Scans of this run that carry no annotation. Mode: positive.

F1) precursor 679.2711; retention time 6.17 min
VS over 70%: 365.1357
S 30 to 70%: 337.1037
M 10 to 30%: 366.1393
W up to 10%: 338.1078 367.1424 337.2065

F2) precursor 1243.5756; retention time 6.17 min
VS over 70%: 1063.4705 1003.4552 1183.5138 1123.5005 883.3929 1124.4987
S 30 to 70%: 943.4335 1239.5725 1184.5126 1241.5280 681.3536 107.0870 561.3154 823.3765 501.3011 944.4392 1185.4967 441.2788 1065.4718 1240.5928 223.1550 293.1943

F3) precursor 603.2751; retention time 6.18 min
VS over 70%: 365.1349
M 10 to 30%: 261.1088 366.1381
W up to 10%: 367.1414 301.2154 326.3663 358.7049 209.1281

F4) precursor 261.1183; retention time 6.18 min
VS over 70%: 245.2293
S 30 to 70%: 163.1120 246.2225 187.0207 224.9289 235.2037 149.1281 175.1448 179.1382 204.1832
M 10 to 30%: 91.0554 131.0855 223.0986 141.1283 198.1873 203.1729 209.1569 243.2003 254.0844 259.1361 173.1295

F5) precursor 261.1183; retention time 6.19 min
VS over 70%: 245.2242
S 30 to 70%: 161.1271 193.1061 259.0935
M 10 to 30%: 223.0986 109.1047 231.1019 147.1123 245.1472 127.1116 133.1022 207.1287 222.0603 173.0721 180.1830 149.1354

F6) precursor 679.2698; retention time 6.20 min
VS over 70%: 365.1352
S 30 to 70%: 337.1046
M 10 to 30%: 366.1409 338.1104
W up to 10%: 339.1149 602.3286 337.2059 367.1408 320.1984 385.2578 421.8409

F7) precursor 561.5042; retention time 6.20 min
VS over 70%: 261.1110 429.2486 307.2639
S 30 to 70%: 559.3187 544.4774 345.2424 279.1751 144.0892 105.0311 143.0552 211.1342 323.1913 280.2360 95.0835 139.0150 145.1030 177.1346 221.1442 301.2222 360.2694 525.4687 554.3768

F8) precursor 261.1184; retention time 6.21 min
VS over 70%: 245.2305 123.1194
S 30 to 70%: 161.1282 259.0943 137.0898 246.2316 117.0708 165.1575 179.1780 119.0889 181.1611 105.0740 151.1038 160.9529 206.0197 221.2284 228.0799 245.1439 189.1613 213.0104 243.2330 141.1258

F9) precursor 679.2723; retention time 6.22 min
VS over 70%: 365.1353
S 30 to 70%: 337.1031
M 10 to 30%: 366.1391
W up to 10%: 338.1056 379.1534 365.2829 319.1933 337.2025 677.4517 677.3042 339.1056 367.1437 602.3207

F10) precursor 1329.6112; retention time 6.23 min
VS over 70%: 1209.5232 1270.5403 1269.5516 1089.4846
S 30 to 70%: 1211.5394 648.3662 527.3120 647.3433 1149.4976 1150.5084 1090.4791 1327.6184 1271.5616 1326.6232 1029.4761 211.1556 1210.5310
M 10 to 30%: 203.0821 285.1807 970.4597 257.1337 1091.4965

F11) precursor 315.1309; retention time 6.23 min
VS over 70%: 149.0601
M 10 to 30%: 105.0328
W up to 10%: 149.0226 91.0496 150.0627 260.2125 150.0278 123.1132 296.2313 296.2766 191.1161 285.1234 128.0795 282.1363 312.8657 117.9697 149.1110 151.1160 297.2283 181.1075 278.2190 313.2703

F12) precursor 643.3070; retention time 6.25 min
VS over 70%: 365.1362
S 30 to 70%: 366.1387
M 10 to 30%: 367.1371
W up to 10%: 337.1046 163.0698 443.3528 634.4510 435.3299 150.1058 277.1555 343.1581

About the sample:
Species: Homo sapiens
Instrument: maXis
Material: skin swab
Dataset: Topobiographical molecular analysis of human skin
